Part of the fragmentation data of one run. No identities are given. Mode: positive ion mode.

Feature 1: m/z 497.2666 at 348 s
120.9696 36
195.0045 56
337.2074 36
337.2723 277
377.2585 35
439.2205 192
457.2318 999
458.2359 76
473.1974 307
474.1968 35

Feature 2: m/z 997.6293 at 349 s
104.1115 137
184.0749 425
185.0794 34
483.2509 37
502.3291 47
520.3389 999
521.3403 312
522.3411 41
542.3198 66
543.3262 21

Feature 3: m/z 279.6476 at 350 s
104.1130 228
131.0073 99
136.9392 119
149.0278 129
163.0186 113
184.0756 999
190.9619 98
216.9802 189
228.9793 262
240.1006 130

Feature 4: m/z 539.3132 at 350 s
104.1114 267
146.9859 163
184.0728 32
240.1062 22
337.2720 141
439.2103 19
473.1883 31
483.2482 999
484.2499 74
502.3293 42

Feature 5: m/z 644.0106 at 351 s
121.1066 23
135.1199 42
153.1316 22
188.0924 88
220.0389 111
265.2547 44
268.0585 53
339.2895 999
340.2910 231
341.2947 31

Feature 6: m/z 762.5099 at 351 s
124.9914 60
146.9876 80
147.0508 53
184.0769 156
244.1372 53
371.0377 61
497.8792 53
705.9770 70
760.4902 86
762.5124 999

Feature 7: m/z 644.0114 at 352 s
121.1071 35
188.0949 83
220.0380 220
265.2507 34
286.0771 26
286.9894 24
339.2883 999
340.2939 320
341.3005 38
644.0031 55

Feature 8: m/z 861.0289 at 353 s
296.1975 462
300.1554 994
381.2480 792
413.2389 961
484.2756 599
523.3186 386
608.3776 415
612.4105 999
613.4094 334
697.3883 798

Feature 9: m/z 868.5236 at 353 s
300.1572 489
381.2470 240
413.2349 793
414.2452 245
498.2878 999
499.2963 348
612.4088 665
613.4093 251
711.4130 255
712.3982 289

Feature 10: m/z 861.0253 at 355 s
296.1964 519
300.1548 937
381.2504 562
413.2363 814
498.2906 999
598.3818 417
608.3796 587
612.4104 426
697.3846 419
711.4066 336

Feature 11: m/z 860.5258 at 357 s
300.1529 294
399.2224 220
413.2377 536
498.2920 999
499.2965 237
509.3051 187
523.3260 206
598.3909 369
711.4005 366
825.5174 252

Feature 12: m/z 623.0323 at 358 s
393.9700 170
413.9774 168
415.9698 137
455.9861 216
475.9936 196
477.9877 396
540.0060 999
541.0077 147
558.0178 305
623.0325 964

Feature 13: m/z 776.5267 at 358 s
184.0729 20
281.1443 7
433.2325 9
447.3008 7
475.3024 6
518.3181 18
631.4065 12
631.4366 10
758.4974 10
776.5259 999

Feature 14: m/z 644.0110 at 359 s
122.0620 126
140.0736 122
188.0923 580
220.0401 104
283.0199 92
339.2883 999
340.2917 295
540.3071 125
558.3240 278
644.0076 180

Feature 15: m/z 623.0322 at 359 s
331.9556 131
393.9681 202
415.9735 161
455.9874 177
475.9936 210
477.9888 366
540.0043 962
541.0098 136
558.0158 328
623.0307 999

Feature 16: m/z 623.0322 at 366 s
211.1460 449
324.2277 561
393.9698 220
409.2785 197
455.9857 255
475.9929 234
477.9888 401
540.0054 991
558.0142 338
623.0318 999

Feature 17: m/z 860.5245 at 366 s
300.1546 333
381.2481 334
413.2381 417
498.2914 999
499.2934 302
509.3064 322
594.3629 362
612.4076 730
711.4034 567
825.5222 390

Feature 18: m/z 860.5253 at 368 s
300.1560 388
381.2473 358
413.2383 524
498.2908 999
544.3362 660
545.3402 465
594.3602 345
612.4066 731
711.4019 568
825.5220 350

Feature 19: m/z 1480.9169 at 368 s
184.0739 49
503.2969 22
522.3547 999
523.3574 286
524.2661 35
524.3590 46
544.3313 84
545.3372 22
1003.5739 27
1480.9242 472

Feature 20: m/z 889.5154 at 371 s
300.1515 79
413.2421 80
498.2906 120
634.3895 159
711.4045 135
861.5230 89
886.5092 120
887.0045 136
887.5100 61
889.5178 999

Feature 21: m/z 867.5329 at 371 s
296.1966 345
381.2472 478
399.2235 571
484.2761 837
498.2921 773
608.3760 470
612.4079 999
711.4036 997
712.4072 350
839.5349 519

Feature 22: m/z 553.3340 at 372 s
101.0766 151
128.0752 96
200.1411 79
228.1357 61
256.1300 999
257.1339 116
327.2036 48
355.1952 306
356.1972 69
468.2834 48

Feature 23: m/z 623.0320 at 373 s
211.1450 270
324.2284 250
393.9697 221
413.9749 153
455.9876 215
475.9925 256
477.9888 401
540.0056 999
558.0162 349
623.0327 923

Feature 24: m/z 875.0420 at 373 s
300.1543 587
381.2490 559
413.2384 999
484.2780 350
498.2898 941
512.3088 538
523.3188 380
612.4095 860
725.4136 420
839.5352 366

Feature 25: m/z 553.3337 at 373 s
101.0752 84
128.0739 97
184.0727 91
197.0954 43
214.1546 53
256.1301 999
257.1342 225
339.2889 84
355.1986 51
369.2153 146

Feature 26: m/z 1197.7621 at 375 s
184.0781 5
544.3353 6
1060.6763 15
1061.6761 7
1197.7639 999

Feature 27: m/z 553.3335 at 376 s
128.0748 411
214.1573 127
242.1497 110
256.1297 999
257.1151 396
341.2168 58
356.1718 112
369.2122 93
370.2154 70
550.5913 56

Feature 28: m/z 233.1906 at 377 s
103.0605 10
107.0541 999
108.0568 64
121.0687 115
122.0754 14
135.0838 345
136.0877 39
149.0982 41
163.1136 100
164.1188 12

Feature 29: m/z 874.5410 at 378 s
300.1554 337
381.2490 338
413.2386 624
498.2917 475
512.3070 999
513.3109 265
608.3765 388
612.4077 679
725.4204 493
839.5364 347

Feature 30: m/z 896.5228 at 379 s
413.2368 187
498.2911 286
499.2951 141
512.3112 262
634.3858 300
725.4202 108
861.5181 123
893.5110 128
894.5087 134
896.5210 999

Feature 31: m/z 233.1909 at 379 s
107.0540 999
108.0563 83
109.0649 47
121.0678 139
132.9617 46
135.0846 365
136.0861 121
149.1004 89
158.0739 46
163.1150 117

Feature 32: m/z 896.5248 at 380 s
300.1568 324
413.2391 484
498.2890 449
512.3071 396
634.3905 386
648.4130 232
725.4250 257
861.5177 266
894.0247 379
896.5230 999

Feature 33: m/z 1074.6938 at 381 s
382.2711 12
383.2740 7
384.2234 8
467.3176 12
544.3408 7
582.3601 11
681.4609 8
766.5024 21
936.5828 11
1074.6946 999

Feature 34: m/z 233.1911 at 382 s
107.0543 999
108.0568 83
115.0618 11
121.0687 38
135.0844 343
136.0872 35
163.1147 156
164.1131 19

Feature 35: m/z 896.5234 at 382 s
300.1566 61
413.2416 88
498.2922 185
634.3847 96
725.4160 134
861.5196 104
893.5166 81
894.0170 149
894.5160 59
896.5236 999

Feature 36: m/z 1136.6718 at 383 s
413.2398 512
498.2877 999
499.2918 213
512.3106 633
513.3094 222
725.4236 922
726.4152 333
824.4872 429
909.5424 441
910.5562 220

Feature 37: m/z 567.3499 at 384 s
101.0767 107
128.0749 87
214.1579 43
228.1356 29
242.1503 29
256.1301 999
257.1327 133
369.2122 247
370.2145 49
482.2936 32

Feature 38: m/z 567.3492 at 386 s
101.0760 110
128.0738 143
214.1565 75
228.1334 46
242.1489 52
256.1298 999
257.1310 158
271.1275 47
369.2126 269
564.6425 44

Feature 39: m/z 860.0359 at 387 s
284.1628 262
381.2467 290
383.2275 255
397.2433 313
482.2968 999
608.3789 251
612.4081 727
613.4119 276
695.4081 608
839.5390 262

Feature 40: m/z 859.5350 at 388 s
381.2490 525
383.2290 746
468.2794 999
482.2956 835
483.3052 376
523.3262 444
608.3819 443
612.4105 823
695.4093 907
839.5322 432

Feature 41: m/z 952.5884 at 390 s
355.1977 229
440.2503 350
653.3636 220
654.3705 111
738.4177 329
739.4165 159
768.4990 999
769.5004 445
770.5134 111
851.5021 117

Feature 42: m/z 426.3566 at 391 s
121.1069 44
144.1052 285
149.1360 34
247.2404 51
255.1573 37
265.2512 69
269.1731 33
297.2071 37
367.2843 132
426.3558 999

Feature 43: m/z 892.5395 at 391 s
300.1550 500
413.2397 703
414.2410 214
498.2900 473
512.3067 999
513.3105 275
626.4249 209
634.3894 325
648.4099 244
739.4327 291

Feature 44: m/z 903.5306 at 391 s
300.1577 275
413.2359 375
498.2897 261
512.3087 659
513.3080 265
648.4138 203
711.3972 169
739.4325 268
875.5325 153
903.5300 999

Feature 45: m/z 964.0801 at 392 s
355.1978 196
440.2512 297
653.3589 207
738.4131 299
739.4173 149
768.4990 143
790.4805 999
791.4881 343
792.4867 125
851.5037 112

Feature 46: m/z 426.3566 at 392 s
95.0915 95
144.1053 314
149.1348 79
163.1482 82
247.2415 89
265.2531 97
269.1755 74
324.3243 322
325.3266 74
426.3570 999

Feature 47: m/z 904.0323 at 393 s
300.1569 95
413.2393 200
512.3057 376
546.3576 137
634.3880 139
725.4235 98
875.5339 131
876.5385 94
901.0192 138
904.0380 999

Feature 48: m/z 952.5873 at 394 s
282.1801 197
440.2499 381
441.2547 137
524.3779 162
546.3490 292
653.3624 395
738.4161 506
739.4232 149
768.5018 999
769.5027 400

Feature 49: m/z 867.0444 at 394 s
284.1600 381
381.2483 353
397.2433 586
482.2939 243
496.3118 999
497.3152 401
608.3762 254
612.4067 633
709.4252 335
839.5354 227

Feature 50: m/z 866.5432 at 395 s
284.1611 377
296.1967 214
381.2504 304
397.2428 608
496.3121 999
497.3158 297
608.3751 229
612.4081 568
709.4241 293
839.5359 235

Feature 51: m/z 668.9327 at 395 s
212.1649 404
269.1851 651
299.1731 269
340.2566 476
368.2542 999
369.2567 181
384.2198 202
441.2816 235
453.3021 655
469.2734 261

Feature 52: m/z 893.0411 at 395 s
296.1974 228
300.1555 362
413.2406 557
498.2933 490
512.3063 999
513.3141 278
626.4229 229
634.3928 433
725.4205 367
875.5392 221

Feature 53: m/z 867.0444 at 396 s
284.1584 241
381.2491 264
383.2291 401
397.2438 372
482.2943 999
496.3130 253
523.3260 235
608.3803 259
612.4073 388
709.4276 369

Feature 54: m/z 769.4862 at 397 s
169.1355 426
197.1295 278
198.1339 74
282.1812 999
283.1848 198
367.2712 118
395.2680 302
524.3040 163
525.3052 108
769.4805 326

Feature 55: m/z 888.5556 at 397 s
300.1554 321
381.2478 214
413.2384 517
512.3073 999
513.3091 267
608.3759 213
626.4236 467
739.4346 397
740.4398 152
853.5499 205

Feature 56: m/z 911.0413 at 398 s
300.1538 388
413.2371 540
414.2441 143
512.3094 647
513.3099 134
648.4064 347
649.4163 172
838.4938 181
875.5338 141
911.0411 999

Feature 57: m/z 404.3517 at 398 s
131.0539 112
137.0661 176
145.0727 84
149.0629 999
151.0793 572
159.0856 237
163.0776 506
177.0934 278
387.3266 120
404.3510 256

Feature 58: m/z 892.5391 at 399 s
300.1569 492
413.2392 713
498.2914 999
499.2939 273
512.3069 408
634.3893 567
725.4194 645
726.4273 261
824.4907 210
875.5359 432

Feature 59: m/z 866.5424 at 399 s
284.1623 480
381.2488 250
397.2431 537
482.2950 999
483.3009 298
608.3796 290
612.4064 545
709.4269 588
710.4278 243
839.5358 241

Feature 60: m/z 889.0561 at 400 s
296.1964 197
300.1548 288
381.2493 238
413.2388 559
512.3073 999
513.3094 251
622.3915 234
626.4233 469
725.4221 353
867.5682 200

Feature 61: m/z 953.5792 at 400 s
355.1974 274
440.2488 486
488.3095 306
490.3269 517
653.3676 304
738.4156 412
739.4226 169
769.4835 999
770.4827 410
851.5029 160

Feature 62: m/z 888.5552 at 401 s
300.1560 340
381.2486 197
413.2383 531
512.3068 999
513.3087 300
626.4229 452
627.4244 172
725.4124 190
739.4334 268
853.5534 195

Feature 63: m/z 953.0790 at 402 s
355.1978 199
440.2502 430
441.2493 110
653.3611 275
738.4152 339
739.4182 146
769.4824 999
770.4872 365
771.4926 113
851.4961 144

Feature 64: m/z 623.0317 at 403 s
331.9529 150
393.9699 238
413.9759 193
415.9718 169
455.9887 214
475.9941 277
477.9871 424
540.0065 999
558.0170 337
623.0330 940

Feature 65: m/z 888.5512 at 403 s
296.1966 281
300.1540 272
381.2489 381
399.2216 430
413.2362 432
426.2719 246
498.2922 999
512.3107 683
626.4221 577
725.4171 487

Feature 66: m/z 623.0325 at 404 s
331.9536 130
393.9711 232
413.9765 168
415.9722 149
455.9874 200
475.9919 245
477.9897 446
540.0053 999
558.0173 335
623.0323 842

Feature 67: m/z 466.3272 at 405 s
98.9897 106
176.1548 69
208.0790 65
294.3120 999
295.3149 349
312.3214 83
313.3319 71
328.3351 54
421.3242 53
427.3211 54

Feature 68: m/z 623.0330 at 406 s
331.9510 126
393.9696 221
413.9760 129
415.9708 148
455.9846 197
475.9928 264
477.9893 414
540.0038 997
558.0180 335
623.0322 999

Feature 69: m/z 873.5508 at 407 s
284.1599 374
381.2494 204
397.2440 489
398.2454 182
482.2959 175
496.3125 999
497.3175 280
608.3751 216
612.4073 440
723.4406 303

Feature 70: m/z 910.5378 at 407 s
300.1537 105
413.2378 374
512.3099 596
513.3066 238
634.3934 185
635.3937 151
739.4388 201
875.5485 110
876.5443 77
910.5387 999

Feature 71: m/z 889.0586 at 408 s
300.1549 314
381.2484 247
413.2380 525
512.3069 999
513.3101 278
612.4069 454
613.4107 156
622.3922 206
739.4349 317
853.5513 190

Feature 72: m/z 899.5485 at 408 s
296.1948 121
300.1537 349
413.2399 576
414.2368 120
512.3066 999
513.3101 282
634.3904 230
635.3904 118
739.4381 329
875.5289 186

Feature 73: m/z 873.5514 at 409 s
284.1599 604
381.2472 374
397.2470 725
482.2955 999
483.2978 342
496.3112 910
497.3205 313
612.4069 484
626.4230 368
723.4371 359

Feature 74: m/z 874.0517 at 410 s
284.1626 390
296.1967 360
381.2502 497
397.2440 942
482.2966 999
496.3101 616
612.4092 511
626.4232 377
627.4188 341
853.5543 288

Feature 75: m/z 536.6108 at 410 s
102.0944 23
123.1236 42
125.0039 38
184.0760 117
283.2659 114
284.3340 47
285.3340 27
340.3211 314
366.3256 29
536.6110 999

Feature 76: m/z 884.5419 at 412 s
381.2490 445
397.2481 366
413.2426 619
496.3103 488
498.2945 999
499.2902 331
512.3040 598
612.4063 496
626.4233 522
725.4184 330

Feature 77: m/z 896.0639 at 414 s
300.1540 256
381.2500 210
413.2397 462
512.3065 999
513.3124 288
622.3954 187
626.4247 467
739.4350 374
740.4397 179
867.5673 183

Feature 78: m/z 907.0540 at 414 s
284.3303 741
285.3317 200
300.1564 347
413.2386 671
512.3072 999
513.3088 361
648.4110 264
739.4393 318
838.5035 163
889.5544 232

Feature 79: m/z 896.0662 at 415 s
300.1563 308
381.2487 236
413.2393 596
512.3075 999
513.3109 350
622.3917 217
626.4227 444
627.4222 172
739.4369 417
740.4427 170

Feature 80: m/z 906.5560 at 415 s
282.1461 222
284.3297 999
285.3331 252
300.1541 431
413.2415 659
512.3070 979
513.3033 264
648.4055 200
739.4319 366
889.5500 248

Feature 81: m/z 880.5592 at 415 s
284.1594 410
381.2508 280
397.2436 594
482.2924 237
496.3102 999
497.3160 253
608.3855 254
612.4092 322
626.4240 384
723.4365 421

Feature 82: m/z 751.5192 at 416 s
132.0978 31
150.1324 31
184.0783 113
186.0785 46
281.1931 33
322.2444 32
396.1763 38
437.2022 48
613.0418 30
751.5150 999

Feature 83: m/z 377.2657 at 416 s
95.0817 54
117.0761 65
123.1183 106
141.0746 55
157.1033 999
159.1199 235
160.1262 67
193.0470 55
210.1456 56
377.2655 73

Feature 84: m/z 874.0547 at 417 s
284.1591 357
296.1997 201
397.2411 516
482.2961 999
483.3015 415
612.4073 403
622.3950 242
709.4254 618
710.4238 231
853.5550 275

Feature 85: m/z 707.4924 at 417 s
146.9872 24
147.0475 22
184.0751 102
205.1077 24
221.0623 24
284.3278 24
305.2618 22
438.1883 23
705.4850 44
707.4935 999

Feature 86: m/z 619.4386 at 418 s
331.9538 50
393.9700 92
413.9767 67
415.9718 51
455.9885 80
475.9912 85
477.9878 173
540.0062 413
558.0159 152
619.4387 999

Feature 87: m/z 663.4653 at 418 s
184.0774 17
208.2071 129
209.2153 21
336.3261 47
502.4993 159
503.5044 61
520.5072 60
521.5151 39
622.0361 45
663.4649 999

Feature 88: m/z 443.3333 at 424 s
136.0796 111
147.1221 34
155.0877 42
165.0563 52
175.1304 33
182.0877 34
185.1345 42
282.2427 32
424.4170 39
443.3334 999

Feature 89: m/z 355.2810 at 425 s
100.1170 34
101.1192 15
282.3174 17
296.3319 57
336.3561 14
338.3776 999
339.3313 12
339.3794 165
340.3855 18
355.2812 56

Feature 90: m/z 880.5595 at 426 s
284.1587 281
381.2496 318
397.2453 534
496.3115 999
497.3190 235
612.4105 389
613.4130 200
622.3915 205
723.4361 250
853.5498 212

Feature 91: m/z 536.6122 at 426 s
102.0916 9
284.3294 29
321.2416 9
363.1678 22
441.2192 12
460.4140 10
497.2817 27
498.2845 11
534.5848 23
536.6115 999

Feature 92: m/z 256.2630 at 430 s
95.0935 37
97.0706 41
102.0960 144
125.9836 33
158.1611 38
171.0843 61
198.1081 32
200.2036 41
215.1337 33
256.2620 999

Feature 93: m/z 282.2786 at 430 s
105.0747 19
116.0656 17
135.0860 14
165.0782 21
203.1745 15
228.2029 15
264.2734 30
265.2564 15
266.1074 17
282.2777 999

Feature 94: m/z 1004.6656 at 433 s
168.0679 15
184.0746 14
209.1570 11
357.1508 10
368.2657 11
758.5003 52
759.5381 11
944.6407 15
945.6375 10
1004.6654 999

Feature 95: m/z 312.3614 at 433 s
107.0883 44
131.8491 35
135.0466 80
136.0502 39
148.1107 34
161.0986 88
266.2790 62
266.3106 35
310.3529 110
312.3616 999

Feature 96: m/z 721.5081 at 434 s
184.0748 446
185.0815 25
186.0846 29
204.0875 21
263.2390 23
290.2907 22
337.2742 129
388.2632 31
540.4750 37
721.5082 999

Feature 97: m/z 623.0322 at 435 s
331.9514 154
393.9700 234
413.9757 142
415.9725 163
455.9869 238
475.9926 232
477.9884 442
540.0060 999
558.0169 359
623.0313 885

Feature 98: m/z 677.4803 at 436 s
98.9888 11
184.0751 458
185.0796 11
193.1865 15
220.2047 12
452.3276 13
495.4061 31
515.4852 13
533.4879 11
677.4845 999

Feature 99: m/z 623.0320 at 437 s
331.9551 151
393.9690 253
413.9775 156
415.9737 141
455.9859 236
475.9949 249
477.9892 351
540.0067 999
558.0162 337
623.0324 858

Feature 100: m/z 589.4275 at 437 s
589.4285 999

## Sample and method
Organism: Trachymyrmex septentrionalis
Instrument: impact
Preparation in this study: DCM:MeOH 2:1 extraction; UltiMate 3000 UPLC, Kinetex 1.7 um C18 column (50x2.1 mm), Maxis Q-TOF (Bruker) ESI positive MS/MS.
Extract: dichloromethane-methanol 2:1
Material: ant
Treatment: control (PBS)
Study: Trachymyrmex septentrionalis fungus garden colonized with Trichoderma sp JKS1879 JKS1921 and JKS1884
